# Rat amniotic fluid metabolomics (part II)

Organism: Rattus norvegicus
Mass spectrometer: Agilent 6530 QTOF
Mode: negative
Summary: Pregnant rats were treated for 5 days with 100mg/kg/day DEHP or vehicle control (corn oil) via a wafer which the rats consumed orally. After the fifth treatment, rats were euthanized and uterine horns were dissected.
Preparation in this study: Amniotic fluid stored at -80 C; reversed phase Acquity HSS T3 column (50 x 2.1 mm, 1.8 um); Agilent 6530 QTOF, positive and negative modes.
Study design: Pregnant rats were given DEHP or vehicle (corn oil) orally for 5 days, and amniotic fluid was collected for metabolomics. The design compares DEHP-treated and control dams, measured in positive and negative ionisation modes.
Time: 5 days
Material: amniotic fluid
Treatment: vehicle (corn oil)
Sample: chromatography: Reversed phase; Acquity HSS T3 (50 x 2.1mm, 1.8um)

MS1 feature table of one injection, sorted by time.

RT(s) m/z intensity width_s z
1720 256.237 1.1e3 15 -
1721 414.889 1.2e3 36 -
1723 190.905 9.6e2 14 -
1723 225.796 8.2e2 5 -
1723 287.838 9.1e2 6 -
1724 158.894 1.1e3 20 -
1724 219.837 9.5e2 25 -
1724 298.861 8.5e2 6 -
1726 145.032 1.2e3 57 -
1726 207.922 9.0e2 31 -
1726 201.885 2.3e3 24 -
1727 222.841 9.6e2 11 -
1728 159.945 8.2e2 7 -
1729 287.835 1.2e3 30 -
1729 414.885 1.0e3 4 -
1729 138.896 1.2e3 29 -
1731 508.874 8.8e2 19 -
1733 227.201 1.3e3 39 -
1734 173.956 1.1e3 4 -
1735 268.857 8.2e2 5 -
1735 209.834 1.2e3 60 -
1737 967.006 1.4e3 86 -
1737 260.905 1.2e3 6 -
1738 227.203 9.3e2 5 -
1739 218.960 2.7e3 7 -
1739 159.946 1.0e3 9 -
1741 138.892 1.2e3 7 -
1742 189.916 1.0e3 21 -
1742 328.889 8.8e2 14 -
1742 195.851 9.2e2 5 -
1743 192.928 9.4e2 16 -
1743 420.904 8.3e2 34 -
1743 115.953 9.0e2 19 -
1743 352.915 9.0e2 10 -
1744 222.841 9.8e2 17 -
1744 182.900 9.5e2 30 -
1745 346.900 1.1e3 75 -
1745 246.888 9.7e2 13 -
1745 190.905 9.2e2 8 -
1745 159.948 9.6e2 6 -
1746 245.892 1.0e3 16 -
1746 414.891 1.2e3 9 -
1747 886.556 1.1e3 107 -
1747 300.902 9.3e2 3 -
1747 508.874 9.0e2 14 -
1748 414.888 1.2e3 28 -
1749 102.953 2.8e3 4 -
1749 260.901 1.3e3 8 -
1749 184.905 8.6e2 3 -
1749 102.933 3.6e3 4 -
1750 219.839 8.8e2 12 -
1751 260.898 1.1e3 5 -
1751 278.903 8.4e2 6 -
1751 271.840 8.3e2 4 -
1752 300.899 9.2e2 29 -
1752 104.953 8.5e2 13 -
1752 158.892 9.8e2 28 -
1753 256.236 9.4e2 38 -
1754 192.928 8.6e2 8 -
1754 684.607 1.5e3 8 -
1754 694.642 1.1e3 10 -
1755 780.583 3.1e3 9 1
1755 372.901 1.2e3 87 -
1755 550.863 8.2e2 8 -
1755 218.962 1.3e3 6 -
1756 190.908 8.6e2 6 -
1756 197.808 8.6e2 46 -
1757 171.138 1.0e3 58 -
1757 482.874 9.5e2 22 -
1757 245.893 9.4e2 16 -
1757 864.575 8.4e2 33 -
1758 260.902 1.2e3 5 -
1758 225.796 9.1e2 10 -
1758 201.884 2.2e3 21 -
1758 246.888 1.2e3 11 -
1759 246.891 8.9e2 5 -
1759 328.889 8.6e2 14 -
1760 180.974 1.0e3 5 -
1760 102.953 2.4e3 3 -
1760 248.966 1.8e3 5 -
1760 159.946 1.0e3 18 -
1761 203.885 1.7e3 87 -
1761 271.835 8.7e2 17 -
1761 207.922 1.1e3 18 -
1762 145.031 1.1e3 27 -
1762 190.902 8.1e2 3 -
1763 298.862 9.3e2 16 -
1763 169.834 8.5e2 24 -
1764 227.201 1.1e3 36 -
1764 482.873 9.8e2 10 -
1765 102.953 2.7e3 5 -
1765 260.901 1.2e3 10 -
1765 226.977 1.1e3 54 -
1767 278.905 9.2e2 9 -
1767 102.933 3.6e3 5 -
1767 864.572 1.1e3 11 -
1768 189.914 8.5e2 9 -
1769 289.831 8.9e2 23 -
1769 195.811 8.4e2 18 -
1770 256.236 8.3e2 19 -
